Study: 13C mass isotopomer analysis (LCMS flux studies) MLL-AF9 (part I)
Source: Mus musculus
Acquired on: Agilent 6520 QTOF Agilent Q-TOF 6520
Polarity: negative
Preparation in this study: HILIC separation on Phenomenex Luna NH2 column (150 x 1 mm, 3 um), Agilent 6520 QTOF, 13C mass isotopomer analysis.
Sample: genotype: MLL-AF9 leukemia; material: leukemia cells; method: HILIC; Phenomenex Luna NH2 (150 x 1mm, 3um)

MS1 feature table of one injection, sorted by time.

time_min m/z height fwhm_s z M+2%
23.66 981.019 5.3e3 20 - -
23.66 119.035 4.6e3 19 - -
23.66 997.013 1.9e3 4 - -
23.69 388.129 1.3e3 55 - -
23.86 380.904 5.2e3 83 - -
23.91 275.934 2.3e3 65 - -
23.94 288.909 1.6e3 31 - -
23.97 263.004 1.3e3 50 - -
24.01 174.954 2.9e3 45 - -
24.06 192.957 1.3e3 78 - -
24.16 618.233 1.4e3 143 - -
24.36 275.935 1.7e3 6 - -
24.36 249.038 1.4e3 34 - -
24.36 263.006 1.3e3 14 - -
24.39 388.130 1.2e3 34 - -
24.46 518.846 1.3e3 15 - -
24.47 174.953 3.1e3 13 - -
24.54 315.904 1.4e3 56 - -
24.56 248.971 1.3e3 40 - -
24.57 337.897 3.1e3 222 - -
24.57 338.896 2.2e3 256 - -
24.57 263.004 1.5e3 35 - -
24.57 249.036 1.3e3 13 - -
24.57 209.933 1.2e3 129 - -
24.62 275.934 1.8e3 136 - -
24.72 439.874 2.3e3 248 - -
24.74 195.032 1.3e3 8 - -
24.77 487.279 1.2e3 27 - -
24.81 196.902 1.8e3 28 - -
24.87 311.911 3.5e3 388 - -
24.87 345.089 1.4e3 108 - -
24.99 141.017 1.7e3 20 - -
25.02 217.002 4.8e3 99 - -
25.16 263.006 1.4e3 10 - -
25.42 283.263 1.7e3 76 - -
25.42 263.004 1.4e3 13 - -
25.44 441.871 1.6e3 93 - -
25.44 209.933 1.3e3 66 - -
25.56 196.903 2.3e3 95 - -
25.61 277.931 1.4e3 82 - -
25.71 141.016 1.3e3 52 - -
25.91 388.133 1.2e3 24 - -
25.92 233.924 2.7e3 173 - -
25.96 283.265 1.6e3 22 - -
26.04 379.908 1.6e3 34 - -
26.04 635.249 1.3e3 93 - -
26.14 263.005 1.8e3 69 - -
26.16 381.904 1.3e3 46 - -
26.17 338.895 2.3e3 31 1 -
26.19 335.901 2.9e3 273 - -
26.19 318.887 1.6e3 97 - -
26.21 422.107 1.4e3 21 - -
26.22 136.936 5.3e3 255 - -
26.24 214.913 2.9e3 347 - -
26.24 396.864 2.2e3 236 - -
26.24 329.092 1.3e3 65 - -
26.26 210.931 4.7e3 316 - -
26.29 338.896 2.0e3 7 - -
26.31 174.955 3.5e3 103 - -
26.31 234.922 2.8e3 259 - -
26.31 288.909 1.7e3 148 - -
26.31 509.179 1.3e3 21 - -
26.32 388.130 1.3e3 20 - -
26.34 292.891 3.6e3 32 - -
26.36 286.911 3.3e3 202 1 -
26.37 173.957 3.6e3 270 - -
26.37 345.089 1.7e3 63 - -
26.37 437.109 1.4e3 9 - -
26.41 634.259 2.0e3 41 - -
26.41 607.240 1.5e3 7 - -
26.41 541.282 1.3e3 13 - -
26.42 650.296 1.5e3 20 - -
26.42 310.900 1.4e3 37 - -
26.42 119.032 1.4e3 22 - -
26.42 545.284 1.4e3 29 - -
26.42 514.267 1.3e3 12 - -
26.42 696.315 1.3e3 6 - -
26.44 162.838 3.3e3 55 - -
26.44 527.275 1.9e3 14 - -
26.44 719.344 1.7e3 11 - -
26.46 680.318 2.9e3 13 - -
26.46 721.343 2.3e3 14 1 -
26.46 155.946 2.0e3 190 - -
26.46 534.216 1.8e3 10 - -
26.46 621.295 1.5e3 14 - -
26.47 707.354 3.3e3 22 1 -
26.47 160.841 3.1e3 45 - -
26.47 678.309 2.6e3 9 - -
26.47 703.338 2.1e3 9 - -
26.47 682.316 2.1e3 16 - -
26.47 692.331 1.9e3 9 - -
26.47 621.281 1.8e3 8 1 -
26.47 710.339 1.8e3 19 - -
26.47 660.327 1.6e3 10 - -
26.47 648.311 1.5e3 12 - -
26.47 724.347 1.4e3 21 - -
26.47 840.382 1.4e3 5 - -
26.47 636.266 1.3e3 7 - -
26.47 883.428 1.2e3 8 - -
26.49 268.156 2.9e3 5 - -
26.49 681.332 2.1e3 11 - -
26.49 693.336 2.0e3 13 - -
26.49 217.002 1.9e3 21 - -
26.49 737.353 1.7e3 15 - -
26.49 736.354 1.7e3 9 - -
26.49 717.343 1.7e3 11 1 -
26.49 156.945 1.6e3 145 - -
26.49 219.845 1.4e3 31 - -
26.49 667.313 1.3e3 12 - -
26.49 257.819 1.2e3 23 - -
26.51 705.343 3.3e3 16 1 -
26.51 662.319 2.8e3 16 - -
26.51 723.354 2.3e3 27 - -
26.51 738.351 1.9e3 12 - -
26.51 781.382 1.6e3 7 - -
26.51 696.324 1.5e3 19 - -
26.51 458.220 1.5e3 20 - -
26.51 676.328 1.5e3 19 - -
26.51 812.392 1.4e3 11 - -
26.51 605.335 1.4e3 48 - -
26.51 813.397 1.4e3 8 - -
26.51 877.394 1.3e3 6 1 -
26.51 756.357 1.3e3 8 - -
26.51 528.279 1.2e3 14 - -
26.52 691.346 3.0e3 36 - -
26.52 709.350 2.8e3 27 - -
26.52 739.354 2.5e3 22 1 62
26.52 527.277 2.1e3 39 - -
26.52 725.347 1.7e3 33 - -
26.52 713.332 1.7e3 9 - -
26.52 694.327 1.6e3 12 - -
26.52 329.228 1.5e3 6 - -
26.52 856.411 1.4e3 9 - -
26.52 550.124 1.3e3 8 - -
26.52 649.322 1.2e3 31 - -
26.54 769.367 1.8e3 29 - -
26.54 874.403 1.5e3 33 - -
26.54 767.372 1.4e3 19 - -
26.54 907.409 1.3e3 16 - -
26.54 500.260 1.2e3 15 - -
26.56 197.807 3.4e3 70 - -
26.56 693.341 2.1e3 21 - -
26.56 765.363 1.3e3 8 - -
26.56 797.384 1.3e3 19 1 75
26.56 637.327 1.2e3 7 - -
26.56 548.130 1.2e3 7 - -
26.57 679.340 2.0e3 24 - -
26.57 857.417 1.8e3 11 - -
26.57 947.432 1.7e3 16 - -
26.57 678.323 1.5e3 10 - -
26.57 741.358 1.3e3 28 1 68
26.59 293.175 4.8e3 8 1 -
26.59 690.350 1.7e3 12 - -
26.59 891.408 1.6e3 26 1 64
26.59 947.443 1.5e3 8 - -
26.59 871.424 1.4e3 19 - -
26.59 796.383 1.3e3 19 - -
26.61 664.328 2.9e3 39 - -
26.61 195.810 2.7e3 52 - -
26.61 699.343 2.5e3 43 - -
26.61 677.335 2.3e3 35 - -
26.61 711.336 2.1e3 17 1 75
26.61 675.340 2.0e3 33 - -
26.61 855.427 2.0e3 25 - -
26.61 695.336 1.8e3 39 - -
26.61 199.804 1.7e3 58 - -
26.61 838.417 1.6e3 13 - -
26.61 683.331 1.5e3 28 - -
26.61 889.400 1.4e3 16 1 -
26.61 831.367 1.3e3 12 1 78
26.62 515.281 3.8e3 14 - -
26.62 753.375 3.0e3 30 1 -
26.62 839.412 2.2e3 22 - -
26.62 838.426 1.9e3 13 - -
26.62 771.369 1.6e3 28 - -
26.62 811.411 1.5e3 44 - -
26.62 781.386 1.3e3 22 - -
26.64 661.369 3.4e3 40 - -
26.64 663.344 3.1e3 51 - -
26.64 505.271 2.2e3 45 - -
26.64 727.350 1.8e3 16 - -
26.64 949.434 1.5e3 15 - -
26.64 857.412 1.4e3 6 - -
26.64 729.351 1.4e3 50 1 -
26.64 714.332 1.3e3 18 - -
26.64 487.647 1.2e3 6 - -
26.66 446.232 1.5e3 31 - -
26.66 646.309 1.5e3 27 - -
26.67 837.423 2.9e3 20 - -
26.67 697.346 2.8e3 49 - -
26.67 174.956 1.8e3 13 - -
26.67 698.339 1.6e3 38 - -
26.67 859.399 1.2e3 33 - -
26.67 770.372 1.2e3 27 - -
26.69 487.280 5.7e3 56 - -
26.69 689.349 2.9e3 39 - -
26.69 1002.325 2.8e3 8 - -
26.69 500.656 2.8e3 9 2 -
26.69 315.252 2.7e3 7 - -
26.69 351.228 2.2e3 8 - -
26.69 873.408 1.8e3 31 - -
26.69 446.238 1.4e3 10 - -
26.69 789.354 1.4e3 33 - -
26.69 847.385 1.4e3 13 1 -
26.69 638.303 1.2e3 10 - -
26.71 755.371 2.6e3 35 1 56
26.71 530.293 1.6e3 25 - -
26.71 877.401 1.3e3 23 - -
26.71 199.169 1.3e3 21 - -
26.72 929.431 2.6e3 20 1 74
26.72 727.357 1.9e3 26 1 -
26.72 531.283 1.8e3 28 - -
26.72 875.401 1.8e3 30 - -
26.72 791.355 1.6e3 31 - -
26.72 965.429 1.4e3 28 - -
26.72 845.399 1.3e3 29 - -
26.72 620.291 1.3e3 14 - -
26.74 236.177 5.4e3 11 - -
26.74 273.153 4.1e3 10 - -
26.74 513.662 2.2e3 8 - -
26.74 1028.341 2.1e3 7 - -
26.74 635.345 1.9e3 21 - -
26.74 380.974 1.9e3 5 - -
26.74 444.971 1.4e3 4 - -
26.74 692.346 1.3e3 9 - -
26.74 847.394 1.3e3 39 1 75
26.74 667.321 1.2e3 23 - -
26.76 501.662 4.7e3 8 2 -
26.76 503.272 4.5e3 51 1 -
26.77 1004.340 4.6e3 7 1 -
26.77 489.273 3.4e3 57 - -
26.77 460.228 2.0e3 63 - -
26.79 458.219 2.3e3 28 - -
26.79 681.335 1.7e3 9 - -
26.79 341.176 1.2e3 12 - -
26.81 488.269 2.5e3 38 - -
26.81 494.968 1.8e3 6 - -
26.81 477.259 1.6e3 54 - -
26.81 429.007 1.4e3 13 - -
26.81 680.323 1.4e3 14 - -
26.81 678.326 1.3e3 15 - -
26.82 470.254 5.2e3 106 - -
26.82 501.264 3.5e3 55 - -
26.82 363.054 2.0e3 11 - -
26.82 349.076 1.8e3 13 - -
26.82 346.118 1.5e3 4 - -
26.82 876.401 1.2e3 31 - -
26.84 455.133 4.3e3 9 1 -
26.84 679.219 2.1e3 5 1 58
26.84 562.122 2.0e3 7 - -
26.84 679.333 1.9e3 26 - -
26.84 509.145 1.4e3 4 - -
26.84 360.141 1.4e3 12 - -
26.86 365.099 1.6e3 12 - -
26.86 480.971 1.4e3 8 - -
26.86 544.965 1.3e3 8 - -
26.87 227.200 3.9e3 7 - -
26.87 517.267 2.9e3 56 1 -
26.87 393.029 2.8e3 11 1 -
26.87 499.279 2.3e3 44 - -
26.87 303.146 2.0e3 11 - -
26.87 446.020 1.7e3 14 - -
26.87 683.329 1.7e3 4 - -
26.89 267.169 2.7e3 12 - -
26.89 401.195 1.8e3 23 - -
26.89 504.264 1.6e3 15 - -
26.89 637.331 1.2e3 33 - -
26.91 241.216 3.3e3 8 - -
26.91 353.012 3.0e3 8 1 49
26.91 486.249 2.7e3 65 - -
26.91 531.285 2.1e3 35 - -
26.91 253.216 1.8e3 6 - -
26.91 530.290 1.6e3 36 - -
26.91 121.031 1.4e3 29 - -
26.92 223.027 5.2e3 9 - -
26.92 699.351 1.9e3 13 - -
26.92 594.961 1.4e3 7 - -
26.92 690.357 1.3e3 6 - -
26.92 473.258 1.2e3 6 - -
26.94 239.058 5.4e3 10 1 12
26.94 403.046 1.9e3 17 - -
26.94 279.231 1.8e3 8 - -
26.94 543.284 1.6e3 56 - -
26.94 372.134 1.5e3 63 - -
26.96 332.914 2.6e3 19 - -
26.96 425.071 1.8e3 4 - -
26.96 288.089 1.7e3 7 - -
26.96 620.300 1.4e3 25 - -
26.96 374.142 1.3e3 61 - -
26.97 330.919 4.8e3 30 - -
26.97 513.294 4.2e3 45 - -
26.97 529.288 3.3e3 52 - -
26.97 502.256 2.2e3 63 - -
26.97 358.155 2.2e3 48 - -
26.97 474.234 1.7e3 15 - -
26.97 331.917 1.5e3 25 - -
26.97 644.957 1.3e3 6 - -
26.99 519.265 3.1e3 16 - -
26.99 458.226 2.0e3 22 - -
27.01 249.160 4.8e3 11 - -
27.01 293.176 3.3e3 12 - -
27.01 329.092 1.8e3 38 - -
27.01 330.080 1.6e3 31 - -
27.01 328.168 1.5e3 9 - -
27.01 666.320 1.4e3 20 - -
27.02 281.248 5.7e3 10 1 -
27.02 515.279 4.1e3 51 - -
27.02 260.919 2.6e3 26 - -
27.02 516.273 1.8e3 22 - -
27.02 427.049 1.4e3 7 - -
27.02 431.177 1.3e3 27 - -
27.04 472.247 3.0e3 59 1 -
27.04 545.284 1.5e3 25 - -
27.04 694.959 1.4e3 5 - -
27.04 272.150 1.2e3 8 - -
27.04 261.056 1.2e3 28 - -
27.06 306.074 2.7e3 46 - -
27.06 331.104 2.6e3 19 - -
27.06 500.266 1.6e3 39 - -
27.07 423.060 3.2e3 6 - -
27.07 463.033 3.1e3 11 1 -
27.07 288.093 2.2e3 6 - -
27.07 449.036 1.8e3 9 - -
27.07 650.140 1.6e3 21 - -
27.07 503.096 1.5e3 6 - -
27.07 417.185 1.5e3 48 - -
27.07 615.169 1.4e3 23 - -
27.07 422.110 1.4e3 21 - -
27.07 299.080 1.4e3 8 - -
27.07 337.206 1.3e3 7 - -
27.07 195.030 1.3e3 32 - -
27.07 198.954 1.3e3 13 - -
27.07 662.361 1.2e3 7 - -
27.09 307.194 2.0e3 8 - -
27.09 415.178 2.0e3 54 - -
27.09 497.283 1.7e3 13 - -
27.09 403.186 1.2e3 61 - -
27.11 274.051 1.9e3 20 - -
27.11 488.269 1.9e3 19 - -
27.11 420.087 1.6e3 6 - -
27.11 389.120 1.6e3 9 - -
27.11 273.153 1.4e3 22 - -
27.11 518.265 1.4e3 20 - -
27.12 271.155 3.5e3 19 - -
27.12 388.130 2.7e3 29 - -
27.12 326.038 1.7e3 14 - -
27.12 446.230 1.7e3 8 - -
27.12 397.011 1.6e3 10 - -
27.12 401.193 1.5e3 8 - -
27.14 697.360 1.5e3 9 - -
27.14 422.105 1.4e3 4 - -
27.16 887.466 1.8e3 21 1 -
27.16 527.272 1.7e3 14 - -
27.16 570.098 1.5e3 26 - -
27.17 513.066 2.6e3 11 1 65
27.17 481.251 1.6e3 6 - -
27.19 513.069 3.3e3 11 1 52
27.19 468.235 2.2e3 9 - -
27.19 274.053 1.9e3 5 - -
27.19 119.031 1.5e3 7 - -
27.19 479.060 1.3e3 10 - -
27.19 249.973 1.2e3 50 - -
27.21 587.107 3.0e3 29 1 -
27.21 913.484 2.9e3 25 - -
27.21 371.088 1.6e3 6 - -
27.21 401.197 1.2e3 15 - -
27.22 598.098 1.3e3 7 - -
27.24 387.062 5.0e3 11 - -
27.24 483.134 3.4e3 27 1 27
27.24 536.040 2.7e3 9 - -
27.24 649.208 2.3e3 14 - -
27.24 456.237 2.3e3 30 2 -
27.24 651.202 1.8e3 13 - -
27.24 559.175 1.5e3 19 - -
27.24 543.275 1.4e3 9 - -
27.26 469.126 1.9e3 8 - -
27.27 525.124 3.3e3 13 - -
27.27 963.497 1.9e3 27 - -
27.29 914.487 1.5e3 25 - -
27.29 493.107 1.4e3 10 - -
27.29 481.240 1.3e3 19 - -
27.31 569.096 2.8e3 29 - -
27.31 623.087 1.8e3 22 1 50
27.31 541.147 1.8e3 8 - -
27.31 176.044 1.3e3 67 - -
27.32 343.084 3.6e3 12 - -
27.32 966.515 2.9e3 21 2 -
27.32 134.893 2.7e3 96 - -
27.32 939.497 2.0e3 28 - -
27.34 289.057 1.9e3 27 - -
27.34 526.138 1.8e3 13 - -
27.34 469.240 1.7e3 19 - -
27.36 931.492 2.4e3 15 2 -
27.36 945.003 1.6e3 14 1 -
27.36 482.251 1.5e3 28 - -
27.37 531.279 1.4e3 13 - -
27.37 932.495 1.4e3 17 - -
27.37 979.017 1.3e3 12 2 -
27.39 525.132 4.2e3 10 - -
27.41 518.142 4.8e3 16 - -
